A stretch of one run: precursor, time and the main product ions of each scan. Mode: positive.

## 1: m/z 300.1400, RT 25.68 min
**S (30-100%)** 282.187 283.200
**M (5-30%)** 116.083 130.998 140.029 145.117 187.062 205.077 240.284 240.941 264.227 265.321 280.334
**W (0-5%)** 139.106

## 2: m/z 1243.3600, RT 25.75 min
**S (30-100%)** 1214.855 1224.997 1225.697
**M (5-30%)** 878.085 907.761 1035.436 1082.850 1112.015 1128.731 1129.723 1139.732 1227.124

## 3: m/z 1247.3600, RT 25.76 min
**S (30-100%)** 375.136 913.159 1228.957
**M (5-30%)** 306.021 625.729 1069.282 1075.040 1105.103 1128.844 1187.955 1209.886
**W (0-5%)** 991.613 1116.983 1190.281

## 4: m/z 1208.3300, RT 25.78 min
**S (30-100%)** 280.975 283.014 343.030 355.120 356.011 357.074 358.065 429.004 430.017 430.974 432.150 504.061 505.083 507.102

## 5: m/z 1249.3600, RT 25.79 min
**S (30-100%)** 913.852 928.093 1050.292 1064.453 1177.946 1187.293 1191.034 1202.901 1212.664 1216.001 1218.810 1221.528 1225.234 1231.094

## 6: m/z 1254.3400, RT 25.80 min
**S (30-100%)** 1177.869 1194.446 1209.922 1235.849 1236.915
**M (5-30%)** 458.371 605.688 701.272 1081.812 1154.850 1196.817 1207.839 1216.875 1218.147

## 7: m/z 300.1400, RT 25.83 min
**S (30-100%)** 282.277 283.274
**M (5-30%)** 97.041 106.146 109.052 144.184 157.959 163.064 167.996 197.193 237.222 241.065 242.049 253.991

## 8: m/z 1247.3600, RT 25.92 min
**S (30-100%)** 1228.884
**M (5-30%)** 869.925 950.931 1057.151 1085.084 1162.359 1183.274 1186.807 1188.929 1201.407 1209.688 1212.891 1229.985 1230.754

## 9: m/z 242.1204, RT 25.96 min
**S (30-100%)** 182.069 224.085
**M (5-30%)** 138.166 144.073 169.134 183.117 184.223 196.228 198.160 199.936 206.204 223.270 225.203
**W (0-5%)** 142.125

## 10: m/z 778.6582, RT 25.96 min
**S (30-100%)** 221.048 237.043 239.059 253.038
**M (5-30%)** 142.126 209.012 225.006 255.053 271.049 274.108 280.976 302.301 569.484 667.107

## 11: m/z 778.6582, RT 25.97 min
**S (30-100%)** 743.509
**M (5-30%)** 731.454 760.590 761.515
**W (0-5%)** 742.152

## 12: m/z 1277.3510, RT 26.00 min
**S (30-100%)** 149.045 221.084 225.043 281.051 285.010 299.062 341.018 355.070
**M (5-30%)** 147.066 207.032 239.094 266.999 359.028 415.036

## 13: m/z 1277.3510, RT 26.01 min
**S (30-100%)** 149.045 221.084 225.043 266.999 281.051 285.009 299.061 341.018 355.070 359.028 415.036
**M (5-30%)** 207.032 282.052 356.069

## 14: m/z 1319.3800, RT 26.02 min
**S (30-100%)** 1024.047 1089.933 1140.366 1172.836 1232.277 1234.220 1245.347 1259.229 1260.085 1261.001 1291.339 1300.829 1301.923 1303.017

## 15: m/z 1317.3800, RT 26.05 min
**S (30-100%)** 747.426 908.929 1037.542 1102.785 1139.205 1179.072 1186.356 1243.038 1257.602 1267.264 1282.358 1298.969 1300.053 1302.965

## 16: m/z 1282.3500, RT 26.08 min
**S (30-100%)** 283.041 343.014 355.010 356.079 357.076 358.106 429.091 430.159 431.163 432.194 433.177 505.109 506.144
**M (5-30%)** 341.094

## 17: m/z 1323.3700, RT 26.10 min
**S (30-100%)** 783.462 1239.142 1265.891 1305.143 1306.104 1313.596
**M (5-30%)** 665.557 812.484 1011.547 1070.713 1238.331 1288.209 1294.894 1296.185

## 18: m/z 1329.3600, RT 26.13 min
**S (30-100%)** 1269.192 1270.052 1292.344 1293.897 1308.057 1311.092 1311.962
**M (5-30%)** 789.554 828.513 1096.961 1267.138 1298.836 1301.183 1304.305

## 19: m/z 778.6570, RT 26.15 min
**S (30-100%)** 743.527
**M (5-30%)** 731.394 742.873 760.689 761.511

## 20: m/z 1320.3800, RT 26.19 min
**S (30-100%)** 1096.972 1127.884 1188.104 1218.644 1255.761 1260.164 1261.023 1262.178 1263.044 1268.741 1271.876 1290.555 1301.903 1302.765

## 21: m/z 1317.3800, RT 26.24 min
**S (30-100%)** 1298.760 1299.869
**M (5-30%)** 968.545 983.083 1035.057 1147.515 1226.729 1243.189 1257.251 1259.153 1275.836
**W (0-5%)** 1114.372 1260.278 1264.109

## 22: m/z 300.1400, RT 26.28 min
**S (30-100%)** 240.159 282.798
**M (5-30%)** 114.051 155.166 164.937 168.093 180.024 194.061 250.098 254.283 255.228 258.107 258.995 264.036

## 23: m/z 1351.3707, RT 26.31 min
**S (30-100%)** 149.045 207.032 221.084 225.043 281.051 285.010 299.062 341.018 355.070 359.029
**M (5-30%)** 239.095 266.999 342.019 400.983

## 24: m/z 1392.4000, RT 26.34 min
**S (30-100%)** 759.617 814.540 937.418 1008.023 1055.966 1056.800 1078.797 1160.134 1333.011 1357.643
**M (5-30%)** 1107.817 1206.138 1326.795

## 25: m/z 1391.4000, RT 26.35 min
**S (30-100%)** 1241.169 1338.049 1355.743 1373.885 1382.755
**M (5-30%)** 367.180 967.591 970.873 1233.520 1373.048

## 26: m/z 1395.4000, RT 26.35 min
**S (30-100%)** 674.800 763.831 881.381 1021.879 1100.282 1109.233 1143.740 1162.054 1326.889 1337.296 1352.154 1352.866 1377.010 1379.275

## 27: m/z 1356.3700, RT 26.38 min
**S (30-100%)** 326.961 341.001 343.015 354.991 356.017 357.053 358.008 429.062 430.094 431.081 431.982 433.099 505.051 506.074

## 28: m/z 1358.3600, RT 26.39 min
**S (30-100%)** 342.971 344.000 354.967 355.969 357.034 358.082 429.967 431.069 432.013 433.020 505.068 506.968 1339.904 1340.914

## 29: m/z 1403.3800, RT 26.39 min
**S (30-100%)** 1342.657 1344.267 1360.231 1384.445 1385.110 1385.931
**M (5-30%)** 879.532 1053.838 1102.871 1184.234 1268.051 1277.554 1357.178 1363.733

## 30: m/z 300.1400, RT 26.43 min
**S (30-100%)** 198.139 239.926 282.107 283.138
**M (5-30%)** 155.878 167.979 170.909 181.946 202.016 212.007 236.045 241.297 245.011 265.280

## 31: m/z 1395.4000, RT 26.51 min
**S (30-100%)** 1143.823 1335.138 1360.200 1377.170 1377.921
**M (5-30%)** 877.375 1025.104 1107.812 1263.671 1275.271 1338.340 1345.047 1378.977 1385.960

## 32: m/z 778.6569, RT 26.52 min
**S (30-100%)** 221.048 237.043 239.059 253.038
**M (5-30%)** 121.101 193.016 209.011 225.006 227.021 243.018 255.053 271.048 274.732 507.436

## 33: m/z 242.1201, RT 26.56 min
**S (30-100%)** 182.020 183.149 200.121 224.211
**M (5-30%)** 98.098 109.041 127.080 169.108 171.178 195.102 196.239 199.240 213.235 225.276

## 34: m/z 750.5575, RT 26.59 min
**S (30-100%)** 732.468 733.527
**M (5-30%)** 338.284 624.382 663.389 665.220 690.204 692.274 693.180 714.525 715.491 719.746 720.796 741.864

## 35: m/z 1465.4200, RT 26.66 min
**S (30-100%)** 1263.476 1319.286 1405.229 1408.129 1419.146 1446.526 1447.350 1449.160
**M (5-30%)** 1137.876 1353.917 1375.045 1400.960 1427.287 1429.028

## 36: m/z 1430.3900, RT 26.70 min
**S (30-100%)** 340.979 342.905 355.004 356.043 357.014 357.978 429.105 429.982 431.085 432.048 504.986 506.081
**M (5-30%)** 433.070 507.048

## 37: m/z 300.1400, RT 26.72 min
**S (30-100%)** 137.051 282.146 283.095
**M (5-30%)** 106.108 114.139 137.997 155.977 200.139 212.132 234.171 238.173 240.042 245.292 266.110

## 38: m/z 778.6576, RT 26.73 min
**S (30-100%)** 221.048 237.043 239.058 253.038
**M (5-30%)** 109.101 149.127 193.017 209.011 225.007 227.022 255.054 271.049 357.146 488.204

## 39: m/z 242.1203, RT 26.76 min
**S (30-100%)** 182.150 183.054 224.076 225.177
**M (5-30%)** 98.046 149.982 156.061 165.058 169.068 179.224 200.076 206.169 207.179 214.152

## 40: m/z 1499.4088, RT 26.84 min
**S (30-100%)** 324.755 340.958 355.022 359.858 429.025 502.966 504.062 1481.043
**M (5-30%)** 346.019 416.018 428.373 430.039 578.085 1487.944

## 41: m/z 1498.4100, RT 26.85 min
**S (30-100%)** 354.888 429.130 1465.360
**M (5-30%)** 313.140 325.070 326.948 358.966 414.777 503.228 947.220 1438.241 1449.783 1463.186 1480.902

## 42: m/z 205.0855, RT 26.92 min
**S (30-100%)** 148.996
**M (5-30%)** 95.063 104.991 187.174
**W (0-5%)** 145.089 164.069

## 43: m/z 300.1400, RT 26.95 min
**S (30-100%)** 137.069 156.047 212.136 239.790 258.229 282.140 283.156
**M (5-30%)** 143.120 147.104 199.923 211.048 238.946 245.187 256.171

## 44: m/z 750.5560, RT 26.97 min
**S (30-100%)** 750.557
**M (5-30%)** 585.685 663.486 665.156 676.532 689.600 690.592 692.036 692.649 715.626 731.845 732.684 733.646 741.694

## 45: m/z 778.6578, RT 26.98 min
**S (30-100%)** 221.048 237.043 239.058 253.038
**M (5-30%)** 170.114 209.012 216.059 225.011 255.057 271.049 316.173 593.999 603.998 634.922

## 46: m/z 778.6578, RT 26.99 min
**S (30-100%)** 743.592
**M (5-30%)** 731.604 742.483 760.679 761.619
**W (0-5%)** 762.813

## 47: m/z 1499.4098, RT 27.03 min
**S (30-100%)** 1451.123 1480.992
**M (5-30%)** 355.110 429.021 1006.784 1076.080 1364.572 1409.020 1439.479 1445.898 1448.609 1449.296 1450.075 1482.098

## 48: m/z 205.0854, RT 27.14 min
**S (30-100%)** 149.044
**M (5-30%)** 104.081 105.110 187.089
**W (0-5%)** 147.109

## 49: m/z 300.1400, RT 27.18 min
**S (30-100%)** 240.186 282.186 283.247
**M (5-30%)** 97.022 111.066 114.125 238.138 245.310 254.135 257.281 257.992 259.136 264.008 271.024

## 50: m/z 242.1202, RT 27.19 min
**S (30-100%)** 181.935 224.184 225.264
**M (5-30%)** 98.041 142.083 152.158 169.056 183.105 196.092 199.174 200.055 206.132 207.118 214.111

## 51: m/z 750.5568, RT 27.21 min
**S (30-100%)** 663.390 690.483 715.600 732.493 733.377
**M (5-30%)** 613.931 619.945 629.286 630.418 662.439 665.209 692.422 709.029 742.119

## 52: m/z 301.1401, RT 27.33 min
**S (30-100%)** 170.998 240.281 244.947 283.228
**M (5-30%)** 136.862 139.055 158.905 161.130 169.033 186.950 196.995 255.221 258.925 273.229

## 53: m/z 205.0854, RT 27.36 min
**S (30-100%)** 148.947
**M (5-30%)** 104.040 105.141 163.950 187.031 188.011
**W (0-5%)** 146.974 196.080

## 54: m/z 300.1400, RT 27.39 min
**S (30-100%)** 282.129 283.155
**M (5-30%)** 99.019 183.140 213.005 226.125 237.134 240.099 254.081
**W (0-5%)** 98.092 139.135 178.083 211.217 264.131

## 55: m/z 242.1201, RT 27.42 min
**S (30-100%)** 182.058 224.198 225.179
**M (5-30%)** 98.059 160.069 169.130 183.065 184.176 196.169 199.225 200.073 206.157 208.100 223.191

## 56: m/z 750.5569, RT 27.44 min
**S (30-100%)** 663.440 690.640 715.571 732.436 733.593
**M (5-30%)** 604.873 620.390 665.468 691.510 692.308 706.531 707.573 714.495 741.631

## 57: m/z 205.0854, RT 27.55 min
**S (30-100%)** 148.985
**M (5-30%)** 104.069 105.030 163.035 163.995 187.164
**W (0-5%)** 109.146 121.040 145.024 149.828 161.207 177.152

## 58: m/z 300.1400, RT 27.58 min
**S (30-100%)** 239.980 282.162 283.053
**M (5-30%)** 105.992 114.102 163.107 200.040 237.144 241.280 245.108 254.119 255.206 258.305 267.150

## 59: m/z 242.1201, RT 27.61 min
**S (30-100%)** 182.010 224.102
**M (5-30%)** 98.084 123.084 142.061 167.196 169.064 183.039 194.916 196.206 200.041 207.116 225.003 242.123

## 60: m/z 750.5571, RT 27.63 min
**S (30-100%)** 732.659
**M (5-30%)** 663.355 665.357 690.473 691.330 715.483 731.577 733.481
**W (0-5%)** 562.406 614.218 692.273 714.325 723.759 741.974

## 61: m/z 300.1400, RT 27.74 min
**S (30-100%)** 240.170 264.718 300.139
**M (5-30%)** 98.038 123.936 134.990 168.116 210.228 238.083 245.115 254.152 283.167
**W (0-5%)** 84.077 112.019

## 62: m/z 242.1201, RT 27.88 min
**S (30-100%)** 181.938 224.107 225.152
**M (5-30%)** 98.103 169.107 180.061 183.133 184.036 196.029 197.125 198.110 199.234 200.079 207.073

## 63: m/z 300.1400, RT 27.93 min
**S (30-100%)** 282.227 283.182
**M (5-30%)** 114.060 116.115 119.155 122.954 168.094 211.149 226.047 230.205 236.155 237.116 240.043 264.117

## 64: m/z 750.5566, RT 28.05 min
**S (30-100%)** 715.592 732.727 733.576
**M (5-30%)** 663.482 665.218 676.406 690.551 691.606 697.562 714.705 723.657 731.964 741.188 741.860

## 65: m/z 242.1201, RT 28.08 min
**S (30-100%)** 169.073 182.058 224.076
**M (5-30%)** 123.118 140.098 142.143 167.890 183.136 196.162 200.144 206.229 207.197 214.107 225.217

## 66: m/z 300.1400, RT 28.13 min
**S (30-100%)** 149.036 240.258 282.287 283.251
**M (5-30%)** 121.104 123.113 183.935 185.842 212.167 215.268 243.261 245.111 258.250 265.282

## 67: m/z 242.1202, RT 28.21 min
**S (30-100%)** 169.075 181.940 224.090 225.131
**M (5-30%)** 98.125 183.168 184.030 196.211 200.196 206.054 207.169
**W (0-5%)** 113.943 210.199 215.222

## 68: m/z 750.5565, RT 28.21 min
**S (30-100%)** 102.127 123.960 364.891 466.799 469.714 473.939 526.762 694.127 743.031

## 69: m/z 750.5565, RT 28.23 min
**S (30-100%)** 665.460 689.968 692.375 732.063 732.684 733.643
**M (5-30%)** 506.613 574.445 614.378 663.414 664.437 690.691 714.109 715.944

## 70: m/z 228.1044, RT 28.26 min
**S (30-100%)** 168.057 170.097 186.158 186.963 192.106 193.202 210.105 211.090
**M (5-30%)** 106.117 169.162 175.195 182.201 184.058 209.259

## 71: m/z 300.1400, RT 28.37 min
**S (30-100%)** 258.206 265.186 282.117 283.212
**M (5-30%)** 152.993 179.126 181.067 212.040 225.241 240.259 245.201 264.093 272.338 291.213

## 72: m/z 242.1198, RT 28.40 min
**S (30-100%)** 169.082 182.000 224.137 225.143
**M (5-30%)** 98.101 140.032 164.130 179.110 184.045 189.231 196.045 199.984 206.136 214.087

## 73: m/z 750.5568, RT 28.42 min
**S (30-100%)** 102.128 128.840 131.131 160.919 193.025 354.097 372.176 380.989 708.130 750.566

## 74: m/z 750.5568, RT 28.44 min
**S (30-100%)** 692.428 731.981 732.708 750.554
**M (5-30%)** 614.415 663.347 665.306 674.312 690.427 704.349 714.040 714.817 715.595 733.599

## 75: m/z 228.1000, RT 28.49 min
**S (30-100%)** 168.057 170.003 187.038 193.148 210.193
**M (5-30%)** 114.065 128.161 133.980 140.116 169.001 186.147 192.173 198.210 200.159

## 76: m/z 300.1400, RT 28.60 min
**S (30-100%)** 232.082 240.089 265.215 282.195 283.210
**M (5-30%)** 106.017 125.078 165.028 223.087 241.986 245.061 264.175 272.183 285.198

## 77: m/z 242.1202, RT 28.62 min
**S (30-100%)** 169.069 182.014 224.117 225.067
**M (5-30%)** 114.075 121.084 123.043 142.141 162.958 182.982 184.141 196.186 199.192 200.198

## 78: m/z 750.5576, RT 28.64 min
**S (30-100%)** 100.929 102.127 157.971 185.963 277.807 341.262 594.281 599.828 663.570 674.935 741.471

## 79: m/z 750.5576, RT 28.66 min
**S (30-100%)** 690.495 692.068 732.461 733.503
**M (5-30%)** 620.072 662.432 663.322 665.365 687.695 693.173 704.619 714.528 715.424 731.829

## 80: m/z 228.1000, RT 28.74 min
**S (30-100%)** 168.036 169.051 170.017 182.054 186.168 186.960 193.017 210.170 211.156
**M (5-30%)** 70.987 138.086 154.061 167.126 192.163

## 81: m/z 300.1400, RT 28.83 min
**S (30-100%)** 282.213 283.118
**M (5-30%)** 133.134 153.100 154.197 168.100 185.934 240.022 241.050 264.059
**W (0-5%)** 183.042 210.100 280.332 283.838

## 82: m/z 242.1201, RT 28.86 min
**S (30-100%)** 182.026 182.987 224.141
**M (5-30%)** 98.024 169.079 180.039 184.121 195.948 199.149 200.117 207.183 225.161
**W (0-5%)** 184.963 206.086

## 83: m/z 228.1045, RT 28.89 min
**S (30-100%)** 168.064 169.179 169.962 186.972 192.202 210.048 211.025
**M (5-30%)** 122.052 151.063 155.047 182.166 183.174 193.181 200.153

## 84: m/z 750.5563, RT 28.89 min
**S (30-100%)** 750.557
**M (5-30%)** 94.094 164.993 195.230 313.095 388.962 433.513 437.959 458.042 462.753 467.735 539.999 614.854 643.352

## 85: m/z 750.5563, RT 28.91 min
**S (30-100%)** 614.462 664.663 690.625 692.497 720.271 732.537 733.746
**M (5-30%)** 491.356 576.696 656.248 687.585 715.635 731.810 741.280

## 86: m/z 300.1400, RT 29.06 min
**S (30-100%)** 208.092 282.251 283.214
**M (5-30%)** 150.159 159.079 168.083 171.106 203.916 209.128 211.845 226.067 241.140 264.167 272.118

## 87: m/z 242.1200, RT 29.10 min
**S (30-100%)** 97.993 182.061 199.938 224.202
**M (5-30%)** 156.172 168.130 169.117 180.147 183.102 184.168 205.068 208.104 225.084 225.892

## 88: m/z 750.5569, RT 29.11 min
**S (30-100%)** 97.123 120.971 147.020 149.998 234.265 309.378 312.199 354.110 371.163 372.000 524.805 532.287 651.627 750.556

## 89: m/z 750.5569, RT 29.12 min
**S (30-100%)** 692.392 732.588 733.680
**M (5-30%)** 416.188 614.350 663.555 664.987 676.459 687.694 690.559 714.747 715.582 728.714 731.682

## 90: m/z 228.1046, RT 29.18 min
**S (30-100%)** 170.092 187.036 210.168 211.163
**M (5-30%)** 127.029 142.036 153.201 154.168 155.141 168.091 175.201 182.002 183.130 186.197

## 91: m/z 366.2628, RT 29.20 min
**S (30-100%)** 306.031 348.165 349.252
**M (5-30%)** 180.080 197.136 279.085 307.130 308.081 309.183 322.177 325.049 330.237 331.317 366.265

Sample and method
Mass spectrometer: LTQ Velos ETD
Sample: run type: blank; method: LC-MS/MS lipidomics positive mode
Study: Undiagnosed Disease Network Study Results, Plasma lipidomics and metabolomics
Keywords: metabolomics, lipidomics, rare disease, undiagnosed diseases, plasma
